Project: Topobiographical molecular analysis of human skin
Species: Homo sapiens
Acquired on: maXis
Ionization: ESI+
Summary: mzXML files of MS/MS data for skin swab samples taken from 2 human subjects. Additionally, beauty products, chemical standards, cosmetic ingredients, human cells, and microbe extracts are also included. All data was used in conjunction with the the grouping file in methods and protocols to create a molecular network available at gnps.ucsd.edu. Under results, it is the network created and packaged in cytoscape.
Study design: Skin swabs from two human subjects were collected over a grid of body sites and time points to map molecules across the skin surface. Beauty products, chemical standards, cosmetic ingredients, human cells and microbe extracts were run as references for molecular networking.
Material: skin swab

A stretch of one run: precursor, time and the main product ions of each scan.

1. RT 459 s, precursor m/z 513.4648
mz: [95.0843,111.1186,123.1168,132.0930,137.1293,139.1446,141.0698,159.1352,177.1602,187.1730,191.1796,203.1806,211.2410,221.2234,239.2346,240.2399,241.2362,245.1366,257.2455,258.2485,259.2463,275.2564,283.1799,285.2412,325.2741,336.2365,347.2203,354.1426,430.3175,453.3329,454.3346,473.4351,496.3540,510.3462,510.4558,511.3525]
intensity: [0.074,0.055,0.138,0.037,0.062,0.068,0.036,0.036,0.037,0.036,0.036,0.045,0.052,0.141,1.000,0.188,0.077,0.042,0.987,0.165,0.039,0.149,0.039,0.042,0.037,0.039,0.048,0.040,0.039,0.077,0.064,0.045,0.037,0.185,0.037,0.094]

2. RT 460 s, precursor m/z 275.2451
mz: [95.0832,97.0643,101.0598,103.0750,107.0826,117.0892,121.1009,123.1165,125.0943,126.1004,145.1210,149.1290,151.1104,153.1214,157.1190,159.1351,163.1451,173.1509,181.1575,185.1509,187.1607,195.1704,201.1801,205.1861,219.2073,220.2168,257.2454,258.2481,259.2510]
intensity: [0.038,0.027,0.020,0.086,0.028,0.029,0.041,0.034,0.048,0.043,0.038,0.021,0.034,0.029,0.024,0.045,0.027,0.048,0.027,0.022,0.030,0.028,0.044,0.023,0.048,0.035,1.000,0.232,0.034]

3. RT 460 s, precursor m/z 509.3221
mz: [101.0620,109.0977,111.0781,123.1110,133.0865,139.0744,139.1072,145.1006,175.1383,177.0880,179.0992,181.1270,197.2242,213.1088,215.1219,221.2290,233.1255,239.1224,239.2359,253.1066,257.2436,266.1469,275.2575,283.1823,315.2724,327.2171,422.7458,427.4557,467.7896,485.8082,491.3276,493.3494,506.3518,507.2444,507.2824,507.3346]
intensity: [0.193,0.353,0.193,0.160,0.302,0.193,0.160,0.193,0.176,0.168,0.176,0.176,0.202,0.185,0.176,0.210,0.185,0.193,1.000,0.185,0.580,0.193,0.361,0.294,0.202,0.176,0.168,0.168,0.185,0.235,0.176,0.286,0.370,0.336,0.168,0.747]

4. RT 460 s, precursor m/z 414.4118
mz: [95.0813,125.1289,133.0957,139.0345,147.1120,149.0912,152.9932,153.1630,155.9857,157.1051,163.1478,217.1621,221.1117,239.1249,257.1491,257.2543,289.1629,295.1984,299.2016,303.2353,307.1147,310.1534,331.2243,352.3923,371.2364,378.4098,380.4210,385.3226,395.3624,396.4174,397.4204,398.4241,399.3567,410.4425,411.3626,412.3595]
intensity: [0.054,0.044,0.054,0.047,0.051,0.044,0.044,0.056,0.049,0.054,0.051,0.059,0.054,0.129,0.063,0.051,0.049,0.054,0.054,0.051,0.047,0.049,0.063,0.047,0.047,0.178,0.047,0.047,0.047,1.000,0.243,0.073,0.054,0.054,0.077,0.054]

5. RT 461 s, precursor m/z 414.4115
mz: [116.0871,117.1252,127.1159,149.1020,151.1094,163.1614,174.1846,193.0670,198.1506,239.1977,239.2566,241.2198,256.2588,273.1211,293.2725,304.2220,309.3172,310.3358,311.3243,313.3069,332.0244,357.2738,363.3051,371.4000,377.4214,379.4522,392.7755,397.4876,401.3357,403.4319,412.4159,412.4864]
intensity: [0.622,0.648,0.567,0.622,0.541,0.595,0.703,0.622,0.595,0.514,0.622,0.729,0.648,0.648,0.541,0.514,0.567,0.757,0.541,0.487,0.541,0.595,0.622,0.729,0.541,0.541,0.541,0.567,1.000,0.514,0.567,0.622]

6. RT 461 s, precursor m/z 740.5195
mz: [92.1007,109.1356,123.1478,129.1258,147.1635,149.1773,155.1546,215.2046,232.1286,239.1582,251.1123,269.7991,307.3549,309.3750,310.2587,310.3787,311.3851,312.0791,337.2208,353.4167,365.2550,366.2789,380.9799,381.2132,405.3393,442.5007,483.4229,516.4752,522.3666,625.3876,723.7470,724.7665,725.7554,736.6425,737.6141,738.6550]
intensity: [0.055,0.166,0.061,0.063,0.055,0.055,0.063,0.066,0.066,0.058,0.061,0.074,0.055,1.000,0.061,0.121,0.092,0.055,0.079,0.055,0.156,0.055,0.055,0.055,0.082,0.063,0.066,0.061,0.055,0.055,0.153,0.124,0.084,0.066,0.111,0.084]

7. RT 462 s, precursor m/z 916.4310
mz: [105.0992,106.1044,111.1140,123.1207,129.1358,165.1940,177.2014,178.2079,183.2185,201.2401,217.2383,337.3133,345.3495,377.4331,378.4368,399.4265,401.4669,417.4521,423.4695,545.5833,546.5837,577.6640,578.6733,579.6703,599.6591,678.4101,705.7974,723.8168,745.8088,777.9039,778.9057,790.4862,799.9020,900.0159,901.0193,914.0964]
intensity: [0.200,0.037,0.111,0.117,0.042,0.039,1.000,0.223,0.087,0.096,0.025,0.025,0.031,0.352,0.070,0.031,0.030,0.025,0.049,0.085,0.031,0.324,0.096,0.042,0.093,0.029,0.074,0.024,0.052,0.041,0.067,0.028,0.079,0.051,0.034,0.050]

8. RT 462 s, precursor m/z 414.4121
mz: [115.1082,115.1472,143.1819,156.9879,176.0956,221.2757,243.8736,273.1980,273.3394,313.3918,348.3356,378.6526,387.2677,396.6693,396.7256,397.6727]
intensity: [0.082,0.061,0.055,0.064,0.073,0.058,0.055,0.073,0.064,0.076,0.055,0.087,0.061,1.000,0.090,0.216]

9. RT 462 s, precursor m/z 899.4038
mz: [105.1001,111.1123,123.1239,129.1465,137.1826,177.2009,178.2049,179.2102,181.2099,205.2269,213.2556,217.2413,233.2187,237.2787,260.3134,323.1878,349.4203,365.3681,377.4322,378.4343,407.4087,414.6946,417.4613,455.5588,471.2747,485.6676,495.4479,541.2870,577.6653,578.6687,580.6791,609.8140,669.8065,778.8982,805.1082,806.1202]
intensity: [0.117,0.094,0.054,0.052,0.045,1.000,0.126,0.074,0.056,0.056,0.047,0.056,0.067,0.045,0.076,0.047,0.045,0.047,0.560,0.117,0.047,0.081,0.047,0.052,0.047,0.049,0.045,0.049,0.279,0.103,0.065,0.047,0.047,0.074,0.103,0.067]

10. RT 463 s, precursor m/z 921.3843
mz: [105.0655,111.0801,121.1394,155.1210,169.1541,173.1349,176.0463,177.1454,178.1470,321.0190,322.0296,337.2060,342.0452,343.0167,346.2422,365.2574,366.2603,377.3110,385.2567,399.3036,432.0715,433.3456,545.4075,547.4155,564.1436,566.1444,579.4802,599.4684,623.5051,775.7349,790.2338,791.2378,799.6319,917.7665,918.7618,919.7764]
intensity: [0.339,0.213,0.155,0.161,0.167,0.195,0.149,1.000,0.368,0.218,0.190,0.155,0.270,0.184,0.190,0.190,0.201,0.230,0.178,0.178,0.161,0.241,0.345,0.161,0.155,0.351,0.253,0.167,0.161,0.172,0.253,0.190,0.305,0.213,0.316,0.213]

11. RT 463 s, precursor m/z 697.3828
mz: [105.0671,133.1265,163.1273,177.1656,193.2192,207.1977,233.1510,235.2294,254.2260,267.0823,292.2827,309.3748,310.3774,311.3824,314.3388,325.2587,327.2413,332.3945,337.2144,343.2693,347.3651,355.1988,355.3885,371.3813,381.2217,437.3321,472.3651,473.4419,485.5463,557.2432,675.5921,679.7181,680.7073,694.5729,694.7197,695.7421]
intensity: [0.263,0.263,0.275,0.263,0.288,0.300,0.288,0.300,0.275,0.263,0.263,1.000,0.700,0.225,0.250,0.263,0.237,0.237,0.350,0.263,0.250,0.288,0.325,0.250,0.213,0.375,0.237,0.300,0.237,0.237,0.288,0.425,0.288,0.237,0.312,0.237]

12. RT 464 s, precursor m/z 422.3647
mz: [107.0709,110.9588,113.1327,125.0578,131.0030,133.0840,137.1283,141.1161,151.0925,153.0819,153.1680,171.1074,171.1426,173.1314,177.1095,178.1151,195.1210,196.1303,197.1249,202.1549,217.1954,251.0425,255.2652,257.0951,317.3021,333.1884,339.2895,362.0584,365.1327,377.2227,377.3192,405.3555,406.3598,406.4288,407.3633,420.2562]
intensity: [0.045,0.041,0.045,0.041,0.043,0.211,0.045,0.045,0.079,0.041,0.041,0.041,0.093,0.041,0.136,0.081,0.742,0.041,0.051,0.043,0.045,0.049,0.049,0.041,0.043,0.041,0.075,0.045,0.108,0.043,0.075,1.000,0.493,0.051,0.075,0.051]

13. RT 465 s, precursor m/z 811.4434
mz: [97.0651,184.0689,187.1078,201.0201,201.1188,214.1521,231.1174,235.0908,263.1264,267.1601,283.2937,287.2527,315.0044,337.0985,365.1329,377.8121,414.4279,416.3370,418.2330,423.0323,429.2501,473.2019,474.2091,477.3140,495.3355,497.3667,498.3615,548.6334,716.5592,798.5034,802.4747,809.4566,809.5018,809.5414]
intensity: [0.576,0.697,0.667,0.788,0.606,0.576,0.606,0.728,0.849,0.606,0.758,0.637,0.606,1.000,0.606,0.667,0.849,0.606,0.697,0.637,0.758,0.637,0.667,0.637,0.424,0.637,0.606,0.788,0.606,0.576,0.697,0.576,0.576,0.849]

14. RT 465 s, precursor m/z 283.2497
mz: [95.0845,97.0659,105.9710,107.0832,109.0991,111.0804,115.0748,116.1018,121.0979,125.0933,129.0920,130.1215,135.1157,137.1297,139.1098,139.1447,141.1571,143.1072,149.1314,151.1505,153.1250,157.1187,163.1472,167.1409,177.1602,189.1994,191.1762,195.1703,199.1709,205.1863,206.2039,223.2394,247.2398,248.2421,265.2501,266.2538]
intensity: [0.175,0.182,0.119,0.226,0.143,0.206,0.111,0.107,0.341,0.357,0.270,0.107,0.730,0.246,0.254,0.143,0.119,0.139,0.393,0.139,0.266,0.179,0.333,0.242,0.115,0.111,0.373,0.222,0.167,0.159,0.107,0.139,1.000,0.353,0.448,0.147]

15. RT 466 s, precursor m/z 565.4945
mz: [91.0537,93.0686,95.0832,97.1015,109.0990,111.0781,111.1145,121.0984,129.0901,135.1155,139.1082,141.1623,155.1766,157.1205,163.1440,167.1437,171.1365,181.1569,185.1534,195.1712,199.1685,213.1819,223.2363,227.1980,247.2411,265.2510,266.2529,283.2613,284.2654,285.2632,309.2760,529.4963,530.5013,547.5060,548.5131,549.5100]
intensity: [0.032,0.026,0.033,0.027,0.034,0.027,0.026,0.048,0.025,0.031,0.025,0.028,0.025,0.027,0.036,0.061,0.040,0.030,0.056,0.037,0.037,0.056,0.028,0.043,0.255,1.000,0.191,0.611,0.079,0.025,0.079,0.183,0.039,0.096,0.057,0.025]

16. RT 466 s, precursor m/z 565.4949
mz: [109.0992,111.1146,121.0996,129.0910,135.1152,139.1104,143.1062,149.1310,157.1205,171.1357,181.1587,185.1515,191.1773,195.1724,199.1663,209.1885,213.1837,227.1984,247.2393,248.2432,265.2513,266.2538,283.2616,284.2642,309.2773,529.4963,530.4985,547.5059,548.5123]
intensity: [0.021,0.020,0.022,0.021,0.030,0.025,0.029,0.027,0.023,0.033,0.033,0.054,0.020,0.022,0.042,0.023,0.037,0.044,0.171,0.040,1.000,0.194,0.496,0.125,0.025,0.132,0.062,0.087,0.022]

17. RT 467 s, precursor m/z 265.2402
mz: [93.0686,95.0852,96.0901,97.1001,99.0772,105.0654,109.0970,111.1161,121.0994,123.1201,125.0944,125.1312,127.1071,135.1161,139.1093,149.1324,150.1326,151.1423,155.1080,162.0552,163.1469,164.1551,165.1610,166.1659,175.1489,177.1619,178.1719,193.1938,203.0292,219.8807,229.1418,231.2020,245.2205,247.2392,248.2438,251.1243]
intensity: [0.087,0.083,0.099,0.091,0.083,0.091,0.158,0.083,0.146,0.075,0.186,0.095,0.079,0.296,0.198,0.348,0.087,0.150,0.095,0.075,0.194,0.075,0.198,0.079,0.087,0.170,0.107,0.095,0.083,0.079,0.079,0.079,0.091,1.000,0.289,0.079]

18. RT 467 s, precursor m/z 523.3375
mz: [105.0337,109.1006,119.0878,135.1148,159.1001,163.0743,177.0842,187.1485,188.1496,193.1136,198.1076,212.0132,213.1582,217.0772,217.1563,218.1477,227.2408,241.2115,246.1398,269.9979,272.2522,283.2234,309.2863,310.2746,313.2688,315.2337,340.2255,483.3432,484.3543,485.2479,485.3746,520.3688,520.4737,521.2194,521.3533,521.4172]
intensity: [0.171,0.171,0.265,0.179,0.162,0.179,0.179,0.162,0.248,0.231,0.171,0.171,0.162,0.171,0.188,0.162,0.231,0.171,0.179,0.188,0.171,0.171,0.239,0.248,0.171,0.188,0.171,0.350,0.265,0.171,0.188,0.179,0.342,0.470,0.231,1.000]

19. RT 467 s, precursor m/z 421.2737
mz: [95.0833,109.0674,117.0680,119.0813,130.0717,130.9975,145.1031,147.1169,157.1034,163.1098,166.0070,171.1099,171.1349,193.1551,195.1247,197.1294,199.1443,217.1973,227.1748,231.1687,237.1651,251.0373,257.1938,275.2369,275.2699,285.1438,339.2923,341.2952,355.3333,357.1969,383.3258,401.3143,402.3547,405.3042,412.7418,419.2779]
intensity: [0.160,0.210,0.193,0.193,0.176,0.219,0.160,0.193,0.176,0.202,0.176,0.193,0.210,0.193,0.168,0.168,0.210,0.303,0.176,0.176,0.227,0.202,0.176,0.168,0.168,0.168,1.000,0.176,0.277,0.185,0.252,0.202,0.176,0.176,0.185,0.269]

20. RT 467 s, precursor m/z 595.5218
mz: [93.0701,97.0416,99.0254,99.0594,107.0483,107.0812,117.0337,129.0375,135.9898,149.0573,185.1142,203.0859,205.1623,219.1310,250.2617,275.1644,283.1732,311.2538,313.2705,314.2721,327.2811,339.3107,340.3099,365.1404,411.3475,522.0515,550.3140,551.3633,552.3693,557.3010,561.4825,577.5344,578.5393,580.5314,581.4120,593.5081]
intensity: [0.333,0.307,0.333,0.280,0.293,0.347,0.333,0.320,0.307,0.280,0.280,0.293,0.320,0.387,0.307,0.307,0.320,0.320,0.573,0.373,0.307,0.293,0.320,0.307,0.307,0.293,0.307,0.520,0.587,0.307,0.373,1.000,0.973,0.320,0.333,0.400]

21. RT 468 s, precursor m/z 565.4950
mz: [121.0996,135.1156,139.1090,149.1295,153.1248,157.1200,163.1459,167.1419,171.1367,177.1610,181.1574,199.1674,213.1824,241.2147,247.2396,248.2423,265.2509,266.2538,283.2607,284.2646,529.4941,530.4997,547.5054,548.5116]
intensity: [0.024,0.031,0.037,0.026,0.025,0.044,0.020,0.026,0.032,0.021,0.025,0.054,0.056,0.020,0.163,0.038,1.000,0.191,0.500,0.098,0.094,0.048,0.060,0.039]

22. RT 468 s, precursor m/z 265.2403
mz: [91.0499,93.0681,95.0825,97.0983,99.0752,107.0832,109.0994,111.0793,111.1159,114.1032,121.1016,122.1036,123.1137,124.1168,125.0938,135.1155,136.1173,137.1317,141.1206,149.1309,151.1485,163.1427,165.1597,167.1463,177.1633,178.1586,181.1538,191.1787,192.1864,198.0459,205.1954,247.2389,248.2388,249.2436,263.2358]
intensity: [0.090,0.066,0.152,0.074,0.078,0.094,0.156,0.102,0.219,0.078,0.180,0.121,0.199,0.086,0.133,0.289,0.090,0.086,0.066,0.488,0.148,0.152,0.289,0.109,0.086,0.074,0.082,0.168,0.086,0.094,0.109,1.000,0.148,0.094,0.078]

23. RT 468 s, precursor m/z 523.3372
mz: [91.0518,122.1006,136.0825,147.1145,157.0951,177.0946,179.1125,185.1574,190.1412,193.1162,211.0920,218.9353,228.1317,241.2105,242.2531,251.1840,253.1952,261.0630,267.2769,309.2757,311.1661,311.2538,325.2127,342.3005,409.2350,437.3362,478.8961,480.3721,483.3421,485.2567,493.3039,504.3247,506.4924,521.2183,521.3425,521.4120]
intensity: [0.081,0.085,0.097,0.102,0.110,0.131,0.085,0.089,0.089,0.085,0.085,0.093,0.097,0.093,0.093,0.093,0.102,0.097,0.110,0.237,0.093,0.081,0.081,0.097,0.093,0.085,0.093,0.089,0.157,0.106,0.106,0.085,0.085,0.186,1.000,0.242]

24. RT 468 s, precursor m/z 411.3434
mz: [91.0529,95.0813,105.0337,107.0708,107.0873,111.1158,119.0834,121.0648,123.1198,131.0846,137.1328,142.0800,148.1169,157.1058,160.0845,163.0717,163.1108,165.1704,167.0871,188.0443,189.1638,191.1823,195.1246,226.1541,233.1923,257.0375,259.2416,280.1567,293.0741,317.3125,339.2151,347.1064,352.3043,393.3465,396.4184,409.3455]
intensity: [0.204,0.177,0.204,0.186,0.186,0.186,0.319,0.221,0.292,0.186,0.221,0.186,0.177,0.265,0.204,0.177,0.195,0.177,0.186,0.212,0.195,0.186,0.186,0.177,0.177,0.177,0.177,0.239,0.221,0.177,0.195,0.195,0.301,0.204,1.000,0.398]

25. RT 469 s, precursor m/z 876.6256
mz: [111.1167,121.0679,126.1003,156.0949,164.0759,172.1203,177.1144,192.1118,211.1367,233.1799,243.1480,245.1579,247.1324,275.2003,327.1334,337.1021,340.2180,353.2234,439.2422,465.3091,466.3188,470.7209,525.4907,533.4444,561.2357,577.3591,591.4217,659.9041,673.2188,726.9283,855.7233,859.6382,860.6459,861.7359,867.0258,874.6121]
intensity: [0.291,0.279,0.291,0.279,0.367,0.279,0.266,0.279,0.279,0.266,0.316,0.342,0.418,0.266,0.316,0.291,0.279,0.266,0.266,0.671,0.316,0.279,0.329,0.291,0.279,0.291,0.304,0.405,0.279,0.304,0.392,1.000,0.696,0.316,0.279,0.392]

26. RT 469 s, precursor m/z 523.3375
mz: [103.0786,105.0275,118.0938,120.0812,123.0911,131.0871,139.1094,143.1053,144.1083,155.1821,197.1515,205.1535,205.1962,223.1650,228.1255,229.1867,231.2108,239.1284,245.1382,249.1273,269.1293,307.2539,313.2787,314.2787,315.1326,337.0986,381.2471,474.1478,479.3888,480.3954,481.3876,483.3244,483.3657,498.3770,504.4315,521.3426]
intensity: [0.202,0.183,0.211,0.211,0.174,0.174,0.220,0.211,0.239,0.193,0.202,0.183,0.202,0.211,0.174,0.183,0.174,0.202,0.413,0.211,0.257,0.202,0.193,0.193,0.183,0.385,0.202,0.183,0.504,0.266,0.211,0.193,0.202,0.202,0.202,1.000]

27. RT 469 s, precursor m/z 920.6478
mz: [123.0426,133.0887,135.1101,153.9783,155.0831,202.1291,207.0887,212.9258,236.9566,238.9532,247.9332,258.9654,276.9677,311.2536,339.2247,351.9381,365.1326,431.9440,432.9315,438.9589,453.9491,483.3351,543.9597,545.9503,551.0615,559.3720,563.9613,565.9545,581.2686,641.2885,655.9647,677.9845,738.3799,789.9855,903.6544,917.6369]
intensity: [0.392,0.431,0.392,0.490,0.490,0.412,0.431,0.412,0.451,0.412,0.569,0.471,0.392,0.471,0.451,0.431,0.569,0.412,0.431,0.451,1.000,0.412,0.490,0.667,0.451,0.412,0.608,0.667,0.412,0.431,0.647,0.804,0.431,1.000,0.471,0.667]

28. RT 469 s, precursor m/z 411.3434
mz: [95.0831,106.0364,107.0472,117.0677,124.1167,142.0750,145.1005,147.1172,153.0890,163.1503,173.1338,177.0827,185.1221,207.9881,213.1666,219.0587,220.1370,227.1955,228.1855,239.0945,268.1647,301.2959,308.1572,317.2798,345.2307,351.1032,363.3026,364.3312,382.3309,387.1001,393.3445,396.3628,396.4130]
intensity: [0.457,0.339,0.457,0.491,0.339,0.356,0.390,0.288,0.407,0.373,0.390,0.356,0.356,0.322,0.322,0.339,0.390,0.339,0.373,0.322,0.491,0.373,0.407,0.322,0.322,0.390,0.356,0.424,0.441,0.390,0.322,0.407,1.000]

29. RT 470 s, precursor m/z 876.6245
mz: [123.0757,133.0832,135.1286,148.1096,149.0984,161.1150,175.1370,189.1610,211.2437,288.1461,313.3148,322.2043,337.1010,339.2199,365.1309,367.8844,368.2124,385.2679,397.2291,411.3693,417.1964,421.2223,443.1302,465.3232,475.3479,507.4503,523.3599,530.3285,534.1722,537.3891,591.7653,603.3075,636.3829,699.4692,859.6336,860.6285]
intensity: [0.683,1.000,0.781,0.610,0.488,0.561,0.707,0.536,0.488,0.512,0.658,0.488,0.488,0.829,0.927,0.488,0.610,0.512,0.488,0.512,0.781,0.488,0.488,0.610,0.512,0.488,0.585,0.488,0.585,0.683,0.683,0.536,0.512,0.512,0.658,0.975]

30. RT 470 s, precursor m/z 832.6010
mz: [117.0909,133.0806,149.1324,153.9908,183.0613,185.0086,217.1034,221.1412,225.0938,225.2549,244.0635,263.1519,283.2633,313.3138,337.1068,353.2227,357.3432,385.3186,391.2105,415.2536,421.2835,424.3250,465.3490,495.3261,508.4316,521.3466,529.3171,573.4392,603.4101,726.6553,794.3898,815.6097,816.6032,817.5306,817.6154,828.5959]
intensity: [0.670,0.396,0.189,0.189,0.217,0.236,0.207,0.377,0.207,0.264,0.207,0.207,0.189,0.387,0.330,0.189,0.207,0.189,0.236,0.217,0.189,0.189,0.198,0.603,0.217,0.283,0.245,0.217,0.217,0.207,0.207,1.000,0.556,0.198,0.226,0.217]

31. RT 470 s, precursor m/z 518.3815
mz: [93.0671,95.0851,97.0995,107.0414,107.0808,123.0779,125.0956,131.0848,164.1448,171.1050,177.0914,185.1114,193.1329,201.1468,205.0568,217.1064,227.1248,227.1597,243.1196,244.1194,245.1360,246.1406,247.1638,264.1203,309.2930,313.2712,314.2681,361.3320,481.3426,482.3604,482.4204,483.3633,484.3686,486.3752,505.4548,516.3431]
intensity: [0.063,0.057,0.102,0.066,0.078,0.123,0.108,0.069,0.069,0.072,0.078,0.063,0.072,0.060,0.063,0.078,0.715,0.060,0.099,0.063,0.359,0.102,0.069,0.060,0.060,0.311,0.195,0.063,0.153,0.108,0.066,1.000,0.213,0.081,0.060,0.060]

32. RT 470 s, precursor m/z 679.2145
mz: [106.0303,109.1026,128.0726,140.0043,161.0923,167.0331,167.1102,177.9887,200.1133,201.1468,204.9856,207.0946,209.1194,266.1631,283.2622,284.2647,301.2236,321.1061,335.1870,337.1023,338.1042,339.0995,339.2176,365.1335,366.1396,367.1445,381.2811,383.2141,386.2188,436.3264,491.3187,580.4208,665.4369,676.4415,677.4501,677.5789]
intensity: [0.038,0.040,0.038,0.034,0.034,0.043,0.034,0.038,0.040,0.038,0.040,0.034,0.038,0.034,0.062,0.036,0.038,0.036,0.038,0.688,0.112,0.040,0.053,1.000,0.236,0.043,0.036,0.043,0.036,0.041,0.038,0.041,0.036,0.048,0.074,0.053]

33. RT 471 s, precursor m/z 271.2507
mz: [95.0839,97.1023,101.0598,103.0726,107.0811,109.1000,110.1101,111.0776,111.1164,112.1219,113.1297,117.0892,121.0984,123.1133,127.1115,129.0863,131.1047,135.1173,140.1126,146.1227,149.1284,151.1447,153.1251,157.1201,163.1488,177.1609,187.1660,188.1807,195.1708,201.2145,209.1932,229.2170,230.2175,233.2258,251.2344,252.2481]
intensity: [0.360,0.240,1.000,0.220,0.230,0.460,0.240,0.320,0.620,0.510,0.220,0.220,0.390,0.210,0.210,0.320,0.340,0.400,0.390,0.250,0.810,0.240,0.530,0.390,0.310,0.510,0.360,0.210,0.320,0.280,0.380,0.220,0.250,0.320,0.410,0.320]

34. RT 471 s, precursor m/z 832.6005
mz: [133.0824,137.0956,163.0768,171.0969,177.1087,205.1423,266.1632,269.2274,283.2668,287.1650,289.0987,293.2409,298.7444,313.2720,352.2332,365.1382,382.2885,385.1198,405.3031,407.2997,419.2499,421.2946,421.3245,439.2111,441.2867,483.3675,484.3739,485.3307,489.4183,521.3408,523.3692,569.5089,772.3992,815.6063,816.6125,829.5410]
intensity: [0.412,0.288,0.275,0.300,0.887,0.300,0.575,0.275,0.263,0.300,0.288,0.263,0.288,0.288,0.288,0.300,0.263,0.275,0.263,0.275,0.263,0.313,0.263,0.263,0.475,0.363,0.425,0.388,0.450,0.338,0.388,0.288,0.325,0.900,1.000,0.350]

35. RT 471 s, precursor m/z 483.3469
mz: [89.0595,91.0538,98.0686,105.0357,107.0853,123.0868,125.0929,134.0838,139.0744,141.1122,161.0927,171.0986,173.1078,177.1090,189.1109,214.1433,221.2300,227.1278,239.1438,239.2390,291.1712,300.2894,355.3183,365.1289,416.1942,435.3689,439.3635,441.1740,445.3664,446.3689,461.2881,463.2715,465.3278,480.3814,480.5191,481.3604]
intensity: [0.313,0.344,0.438,0.438,0.375,0.344,0.328,0.313,0.391,0.609,0.391,0.875,0.313,0.344,0.594,0.313,0.344,1.000,0.594,0.438,0.344,0.344,0.313,0.313,0.328,0.406,0.344,0.313,0.344,0.328,0.438,0.328,0.438,0.438,0.328,0.734]

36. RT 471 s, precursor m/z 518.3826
mz: [95.0813,97.0980,105.0337,107.0832,113.9376,117.0678,125.0947,171.1003,173.0790,177.0881,201.1271,225.1148,227.1266,228.1301,232.0552,239.2362,244.1382,245.1356,245.2298,246.1380,255.2271,290.2052,309.3138,313.2721,314.2746,315.2759,316.2793,323.2188,331.3328,381.2985,481.3529,482.4238,483.3674,484.3644,485.3717,499.3899]
intensity: [0.060,0.075,0.060,0.083,0.065,0.053,0.048,0.063,0.050,0.161,0.063,0.053,0.812,0.158,0.068,0.085,0.060,0.427,0.073,0.053,0.053,0.055,0.050,0.357,0.083,0.050,0.058,0.055,0.060,0.050,0.055,0.053,1.000,0.389,0.153,0.050]

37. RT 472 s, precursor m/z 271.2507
mz: [95.0827,96.0862,101.0583,102.0630,103.0757,107.0830,109.1002,110.1052,111.0781,114.0331,115.0729,117.0898,118.0939,121.0997,123.1165,125.0959,129.0917,131.1039,135.1160,137.1337,139.1080,149.1300,153.1234,153.1605,163.1446,165.1116,167.1399,173.1496,181.1524,187.1667,195.1829,201.1863,233.2209,235.2374,251.2364,252.2344]
intensity: [0.321,0.291,0.179,0.343,0.261,0.179,0.261,0.366,0.231,0.179,0.269,1.000,0.164,0.470,0.187,0.164,0.164,0.328,0.343,0.299,0.269,0.515,0.299,0.172,0.239,0.164,0.202,0.284,0.269,0.500,0.216,0.179,0.358,0.545,0.254,0.179]

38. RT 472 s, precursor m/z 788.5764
mz: [117.0903,125.0999,133.0837,133.1025,134.0871,141.1618,157.1226,177.1107,199.0937,205.1430,221.1377,239.1470,265.1630,309.1845,310.1955,313.3142,314.3054,338.1073,341.3007,357.3347,360.3276,364.0204,365.1363,367.1489,371.2249,376.2792,381.2968,447.2993,475.3438,520.3175,547.3334,771.5825,772.5867,773.5874,785.5646,786.4834]
intensity: [0.082,0.097,0.323,0.104,0.141,0.082,0.097,0.149,0.078,0.089,0.182,0.078,0.082,0.104,0.097,0.123,0.115,0.082,0.104,0.245,0.078,0.078,0.193,0.108,0.078,0.085,0.279,0.123,0.078,0.078,0.138,1.000,0.372,0.097,0.089,0.112]

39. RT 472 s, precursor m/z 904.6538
mz: [93.0681,137.1282,139.0767,153.0990,173.1517,208.0714,223.0909,231.1949,233.1194,309.2403,321.1596,337.1004,339.2140,345.2310,349.2531,365.1285,366.1401,376.3178,405.3151,411.3577,439.3092,449.3250,452.3644,481.2746,491.3378,493.8340,495.3669,496.3525,524.3629,536.3941,544.3837,571.4083,575.4312,586.0530,623.3069,887.6644]
intensity: [0.344,0.393,0.393,0.443,0.541,0.328,0.672,1.000,0.492,0.361,0.328,0.557,0.328,0.328,0.328,0.361,0.328,0.328,0.344,0.344,0.344,0.410,0.393,0.443,0.377,0.361,1.000,0.393,0.361,0.361,0.475,0.328,0.459,0.328,0.377,0.541]

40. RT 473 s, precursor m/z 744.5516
mz: [89.0595,97.0983,117.0918,129.0578,131.0757,133.0838,149.0572,155.1770,161.1175,177.1121,186.9336,221.1353,265.1638,269.2918,283.1797,298.7363,309.1885,313.3117,314.3079,337.1029,353.2136,357.3342,358.3341,365.1335,397.2370,401.3565,441.2613,503.3019,504.3201,526.3071,595.4692,683.5330,726.4517,727.5569,728.5555,729.5638]
intensity: [0.062,0.071,0.056,0.060,0.049,0.384,0.049,0.054,0.049,0.356,0.060,0.142,0.099,0.097,0.054,0.054,0.075,0.174,0.071,0.311,0.103,0.103,0.097,0.099,0.109,0.075,0.052,0.118,0.052,0.052,0.052,0.060,0.058,1.000,0.513,0.228]
